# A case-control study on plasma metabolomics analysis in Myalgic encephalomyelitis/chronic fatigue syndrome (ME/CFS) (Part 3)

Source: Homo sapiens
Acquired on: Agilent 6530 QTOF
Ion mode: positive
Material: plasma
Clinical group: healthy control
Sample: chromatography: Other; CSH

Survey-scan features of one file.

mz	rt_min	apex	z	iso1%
933.675	9.76	3.6e3	1	77
780.706	9.76	3.5e3	-	-
937.795	9.76	3.4e3	-	-
381.284	9.76	2.7e3	-	-
134.098	9.76	2.4e3	-	-
917.700	9.77	4.2e3	1	74
959.680	9.77	4.1e3	1	60
959.848	9.77	2.4e3	-	-
664.462	9.77	2.4e3	-	-
806.724	9.78	8.3e3	1	73
908.772	9.78	5.1e3	-	-
883.760	9.78	3.6e3	1	70
984.863	9.78	2.7e3	-	-
383.326	9.78	2.4e3	-	-
159.030	9.78	2.3e3	-	-
919.721	9.78	2.3e3	-	-
464.372	9.79	4.4e3	-	-
963.814	9.79	3.6e3	-	-
878.733	9.79	3.4e3	-	-
165.113	9.79	2.3e3	-	-
269.250	9.80	3.1e3	-	-
178.117	9.81	2.5e3	-	-
918.837	9.81	2.3e3	-	-
976.831	9.82	5.0e3	1	82
962.809	9.82	4.3e3	-	-
550.628	9.82	3.5e3	-	-
951.755	9.83	5.9e3	-	-
1030.875	9.83	5.1e3	1	73
195.122	9.83	4.6e3	-	-
242.226	9.83	3.8e3	-	-
194.121	9.83	3.2e3	-	-
524.883	9.83	2.4e3	-	-
258.096	9.84	2.7e3	-	-
975.802	9.84	2.7e3	-	-
196.864	9.85	2.8e3	-	-
973.802	9.85	5.5e3	-	-
136.065	9.85	2.9e3	-	-
242.118	9.85	2.8e3	-	-
837.692	9.86	2.5e3	-	-
426.202	9.87	3.1e3	-	-
758.671	9.88	3.1e3	-	-
300.147	9.89	4.8e3	-	-
368.273	9.89	2.6e3	-	-
771.686	9.90	6.2e3	-	-
717.626	9.90	5.3e3	-	-
863.714	9.90	4.8e3	-	-
548.927	9.90	3.0e3	-	-
254.824	9.90	2.9e3	-	-
368.267	9.90	2.7e3	-	-
256.819	9.90	2.6e3	-	-
258.101	9.90	2.4e3	-	-
508.866	9.90	2.4e3	-	-
199.173	9.91	2.8e3	-	-
756.664	9.92	9.0e3	-	-
757.666	9.92	7.0e3	-	-
735.545	9.92	3.9e3	-	-
242.223	9.92	3.7e3	-	-
592.955	9.92	3.1e3	-	-
801.712	9.92	2.8e3	-	-
547.926	9.93	7.6e3	-	-
165.115	9.93	3.2e3	-	-
721.580	9.93	3.0e3	-	-
743.639	9.93	3.0e3	-	-
766.598	9.93	2.4e3	-	-
852.798	9.94	8.1e3	1	48
773.661	9.94	3.0e3	1	53
533.906	9.94	2.9e3	-	-
957.852	9.94	2.6e3	-	-
281.166	9.94	2.3e3	-	-
302.143	9.95	4.1e3	-	-
752.567	9.95	3.4e3	-	-
254.243	9.95	3.1e3	-	-
560.945	9.95	2.5e3	-	-
867.809	9.95	3.2e3	-	-
269.251	9.95	2.9e3	-	-
592.949	9.95	2.3e3	-	-
252.226	9.96	3.4e3	-	-
1278.349	9.96	3.2e3	-	-
138.123	9.96	2.9e3	-	-
136.068	9.96	2.6e3	-	-
134.099	9.96	2.3e3	-	-
800.684	9.98	8.4e3	-	-
836.767	9.98	5.6e3	1	62
880.822	9.98	4.5e3	1	44
258.097	9.98	3.3e3	-	-
1276.354	9.98	2.6e3	-	-
734.680	9.99	1.1e4	1	69
978.845	9.99	7.0e3	1	80
706.646	9.99	3.9e3	-	-
1276.342	9.99	2.9e3	1	118
721.664	9.99	2.8e3	-	-
943.710	9.99	2.5e3	-	-
302.145	9.99	2.5e3	-	-
1279.352	9.99	2.5e3	1	83
976.826	9.99	2.3e3	-	-
256.819	9.99	2.3e3	-	-
749.701	10.00	9.4e3	1	35
964.826	10.00	5.8e3	1	59
371.356	10.00	3.9e3	-	-
907.835	10.00	3.8e3	-	-
167.152	10.00	2.8e3	-	-
995.874	10.00	4.8e3	-	-
934.799	10.00	3.3e3	-	-
1316.129	10.00	3.1e3	1	78
801.687	10.00	2.4e3	-	-
647.569	10.00	2.3e3	-	-
842.663	10.01	2.4e3	-	-
381.282	10.02	4.2e3	-	-
883.653	10.02	2.8e3	-	-
972.804	10.03	5.8e3	-	-
206.092	10.03	4.3e3	-	-
242.119	10.03	4.1e3	-	-
1628.398	10.03	3.5e3	1	89
368.271	10.03	3.4e3	-	-
664.454	10.03	3.0e3	-	-
933.855	10.04	7.4e3	-	-
1654.410	10.04	6.5e3	1	137
854.723	10.04	5.7e3	-	-
841.672	10.04	4.1e3	-	-
647.577	10.04	2.7e3	-	-
592.950	10.04	2.6e3	1	53
937.787	10.04	2.4e3	-	-
934.819	10.05	3.3e3	-	-
493.407	10.05	8.4e3	-	-
867.684	10.05	8.1e3	-	-
1680.428	10.06	1.0e4	1	123
909.668	10.06	7.5e3	1	70
912.671	10.06	2.9e3	-	-
165.110	10.06	2.5e3	-	-
887.780	10.07	7.8e3	-	-
868.690	10.08	5.2e3	1	61
199.173	10.08	2.4e3	-	-
258.096	10.09	2.7e3	-	-
228.105	10.09	4.4e3	-	-
352.248	10.10	6.4e3	-	-
136.066	10.10	3.1e3	-	-
275.274	10.10	3.0e3	-	-
937.687	10.11	7.3e3	-	-
246.240	10.11	2.5e3	-	-
300.287	10.12	4.4e3	-	-
178.122	10.13	3.3e3	-	-
275.277	10.13	3.1e3	-	-
165.115	10.13	3.1e3	-	-
520.886	10.13	2.9e3	-	-
300.146	10.14	7.4e3	-	-
206.090	10.14	5.1e3	-	-
993.641	10.14	4.5e3	1	58
393.286	10.14	2.9e3	-	-
972.819	10.14	7.1e3	-	-
939.807	10.14	6.4e3	-	-
938.687	10.14	5.4e3	-	-
912.792	10.14	5.0e3	-	-
1053.599	10.14	3.9e3	-	-
1051.605	10.14	3.7e3	-	-
855.743	10.14	3.1e3	1	77
281.164	10.14	2.7e3	-	-
464.373	10.15	6.5e3	-	-
973.805	10.15	5.7e3	-	-
960.860	10.15	3.4e3	-	-
977.814	10.15	2.5e3	-	-
283.261	10.15	2.4e3	-	-
195.122	10.16	4.7e3	-	-
506.418	10.16	2.6e3	-	-
974.814	10.17	7.2e3	-	-
936.784	10.17	5.8e3	-	-
961.705	10.17	5.2e3	-	-
783.725	10.17	4.6e3	-	-
975.811	10.18	7.5e3	-	-
961.695	10.18	6.3e3	1	89
242.122	10.18	6.1e3	-	-
919.715	10.18	5.9e3	-	-
305.248	10.18	4.2e3	-	-
1041.934	10.18	3.8e3	1	88
712.555	10.18	3.1e3	-	-
214.087	10.18	2.3e3	-	-
393.291	10.19	3.7e3	-	-
1368.156	10.19	5.0e3	1	106
953.783	10.19	3.5e3	-	-
716.632	10.20	8.0e3	-	-
782.722	10.20	6.2e3	-	-
964.816	10.20	2.8e3	-	-
323.194	10.20	2.3e3	-	-
746.680	10.21	7.8e3	1	50
711.550	10.21	3.9e3	-	-
813.697	10.21	2.5e3	1	78
159.029	10.22	2.7e3	-	-
965.836	10.22	2.6e3	-	-
465.375	10.22	2.3e3	-	-
839.710	10.23	6.8e3	1	60
732.662	10.23	6.4e3	1	57
953.765	10.23	5.1e3	-	-
381.283	10.23	3.8e3	-	-
242.226	10.23	3.2e3	-	-
238.208	10.24	4.2e3	-	-
965.821	10.24	3.3e3	-	-
254.240	10.24	3.2e3	-	-
1018.876	10.24	1.0e4	1	67
906.827	10.24	6.1e3	1	33
911.780	10.24	3.9e3	-	-
1032.894	10.24	3.9e3	1	68
920.833	10.24	3.8e3	-	-
893.832	10.24	2.7e3	-	-
606.974	10.25	2.8e3	-	-
254.823	10.25	2.5e3	-	-
197.177	10.26	6.2e3	-	-
426.198	10.26	2.7e3	-	-
252.226	10.27	2.9e3	-	-
151.097	10.27	2.6e3	-	-
946.867	10.28	8.2e3	-	-
1352.362	10.28	2.9e3	1	78
338.093	10.28	2.6e3	-	-
198.860	10.28	2.4e3	-	-
521.887	10.28	2.3e3	-	-
520.882	10.29	3.1e3	-	-
228.208	10.29	9.9e3	-	-
238.213	10.29	2.8e3	-	-
196.863	10.29	2.4e3	-	-
187.059	10.30	5.7e3	-	-
138.127	10.30	3.3e3	-	-
550.626	10.30	2.7e3	-	-
748.037	10.30	2.3e3	-	-
533.908	10.30	2.3e3	-	-
267.253	10.31	5.3e3	-	-
453.228	10.31	4.7e3	-	-
1034.904	10.31	3.1e3	1	92
199.173	10.31	2.8e3	-	-
265.146	10.31	2.8e3	-	-
682.650	10.32	3.9e3	1	56
256.821	10.32	2.8e3	-	-
724.696	10.33	9.7e3	1	49
710.677	10.33	8.8e3	1	60
267.256	10.33	6.0e3	-	-
696.658	10.33	4.9e3	-	-
972.882	10.33	4.5e3	-	-
592.958	10.33	3.0e3	-	-
718.632	10.33	2.6e3	-	-
710.680	10.34	8.8e3	1	60
1242.104	10.34	4.9e3	1	89
752.563	10.34	2.3e3	-	-
891.746	10.34	1.0e4	-	-
645.558	10.34	9.6e3	1	50
716.632	10.34	8.0e3	-	-
991.916	10.34	3.8e3	-	-
1022.896	10.34	3.2e3	-	-
413.265	10.35	7.0e3	-	-
1020.891	10.35	6.9e3	-	-
778.592	10.35	3.1e3	-	-
436.335	10.35	2.5e3	-	-
254.243	10.35	2.4e3	-	-
704.631	10.35	2.3e3	-	-
955.830	10.36	7.5e3	-	-
480.394	10.36	7.4e3	-	-
992.911	10.36	4.3e3	-	-
936.801	10.36	3.5e3	1	86
987.711	10.36	3.1e3	1	68
246.241	10.37	2.9e3	-	-
368.419	10.37	2.3e3	-	-
709.666	10.38	5.6e3	-	-
738.701	10.38	4.9e3	-	-
924.022	10.38	2.4e3	-	-
136.063	10.39	3.0e3	-	-
187.063	10.39	2.9e3	-	-
450.355	10.39	2.3e3	-	-
730.536	10.39	9.3e3	-	-
731.531	10.39	8.2e3	1	46
801.696	10.39	6.4e3	1	73
386.377	10.39	5.8e3	-	-
845.454	10.39	4.9e3	1	46
936.814	10.39	3.9e3	-	-
961.700	10.39	3.0e3	1	57
963.356	10.39	2.3e3	-	-
242.119	10.40	6.8e3	-	-
219.209	10.40	4.1e3	-	-
675.597	10.40	2.9e3	-	-
708.665	10.41	1.0e4	-	-
350.253	10.41	4.4e3	-	-
271.236	10.41	2.8e3	-	-
965.827	10.41	2.3e3	-	-
695.640	10.42	7.1e3	-	-
243.209	10.42	4.8e3	-	-
275.275	10.42	4.3e3	-	-
273.258	10.42	2.9e3	-	-
390.282	10.42	2.4e3	-	-
863.781	10.43	8.2e3	-	-
257.225	10.43	5.4e3	-	-
1324.167	10.43	4.9e3	-	-
843.685	10.43	3.8e3	1	65
161.131	10.43	3.6e3	-	-
885.673	10.43	3.2e3	-	-
871.721	10.43	2.9e3	-	-
272.257	10.43	2.8e3	-	-
1029.602	10.43	2.6e3	-	-
261.146	10.43	2.6e3	-	-
175.146	10.43	2.5e3	-	-
914.686	10.43	2.5e3	-	-
1632.427	10.43	2.4e3	1	85
895.841	10.44	9.6e3	-	-
150.027	10.44	6.1e3	-	-
868.824	10.44	5.9e3	-	-
313.287	10.44	4.2e3	-	-
830.722	10.44	3.1e3	-	-
203.178	10.44	2.6e3	-	-
856.733	10.44	5.5e3	-	-
135.110	10.44	4.9e3	-	-
130.103	10.44	3.2e3	-	-
1021.920	10.44	3.1e3	-	-
911.685	10.45	8.6e3	-	-
1658.447	10.45	7.3e3	1	94
270.024	10.45	2.7e3	-	-
772.685	10.45	2.4e3	-	-
663.455	10.46	1.0e4	1	56
869.704	10.46	8.8e3	1	69
281.164	10.46	6.1e3	-	-
913.686	10.46	4.9e3	-	-
134.100	10.46	2.9e3	-	-
239.146	10.46	2.8e3	-	-
258.097	10.47	6.9e3	-	-
228.105	10.47	6.3e3	-	-
194.118	10.47	6.2e3	-	-
976.830	10.47	5.4e3	-	-
868.814	10.47	5.0e3	-	-
858.770	10.47	3.0e3	-	-
1053.618	10.47	2.8e3	-	-
300.145	10.48	9.9e3	-	-
195.121	10.48	5.9e3	-	-
764.571	10.48	3.6e3	-	-
910.824	10.48	2.6e3	-	-
996.663	10.48	2.4e3	-	-
544.925	10.48	2.4e3	-	-
188.054	10.49	8.5e3	-	-
697.593	10.49	4.2e3	1	67
869.693	10.49	7.4e3	-	-
695.145	10.49	4.8e3	-	-
303.307	10.49	3.9e3	-	-
870.092	10.49	3.4e3	-	-
187.060	10.49	3.0e3	-	-
977.825	10.50	6.6e3	-	-
178.123	10.50	3.4e3	-	-
979.820	10.50	2.8e3	-	-
242.121	10.51	7.4e3	1	25
857.756	10.51	4.5e3	-	-
965.716	10.51	4.3e3	-	-
165.113	10.52	3.7e3	-	-
941.822	10.53	8.5e3	-	-
300.147	10.53	8.2e3	-	-
940.696	10.53	5.7e3	-	-
230.140	10.53	5.0e3	-	-
978.832	10.53	4.4e3	-	-
995.659	10.53	3.4e3	-	-
350.257	10.54	4.5e3	-	-
214.091	10.54	2.8e3	-	-
963.717	10.55	8.0e3	1	57
938.802	10.55	5.8e3	-	-
1427.379	10.55	2.5e3	-	-
480.395	10.56	8.1e3	1	20
921.731	10.56	7.8e3	1	85
765.578	10.56	5.6e3	-	-
1055.613	10.56	3.6e3	-	-
254.236	10.56	2.8e3	-	-
912.799	10.57	9.5e3	-	-
493.408	10.57	7.5e3	-	-
135.084	10.58	6.4e3	-	-
368.272	10.58	3.1e3	-	-
969.856	10.58	2.3e3	-	-
200.078	10.58	2.3e3	-	-
254.824	10.59	3.1e3	-	-
909.830	10.59	2.3e3	-	-
550.628	10.60	3.7e3	-	-
371.353	10.60	2.4e3	-	-
440.222	10.60	2.4e3	-	-
810.753	10.61	9.4e3	1	79
680.636	10.61	5.7e3	1	62
165.113	10.61	2.9e3	-	-
269.248	10.61	2.5e3	-	-
750.710	10.62	5.7e3	-	-
842.733	10.62	4.7e3	1	34
195.123	10.62	3.9e3	-	-
938.816	10.62	3.9e3	-	-
869.742	10.62	3.7e3	1	45
136.063	10.62	3.7e3	-	-
238.209	10.62	3.3e3	-	-
955.808	10.62	3.2e3	-	-
592.955	10.62	3.0e3	-	-
1035.923	10.62	2.4e3	-	-
718.649	10.62	2.4e3	-	-
413.266	10.63	5.3e3	1	38
655.622	10.63	2.4e3	-	-
281.166	10.63	2.3e3	-	-
865.794	10.63	1.0e4	1	35
894.820	10.63	4.8e3	-	-
300.288	10.63	4.8e3	-	-
1020.894	10.63	4.6e3	1	65
681.641	10.63	4.0e3	-	-
736.694	10.63	3.9e3	-	-
606.975	10.63	3.7e3	1	45
426.204	10.63	2.8e3	-	-
766.580	10.64	2.4e3	-	-
883.719	10.64	2.4e3	-	-
841.727	10.65	6.6e3	-	-
1012.923	10.65	4.6e3	-	-
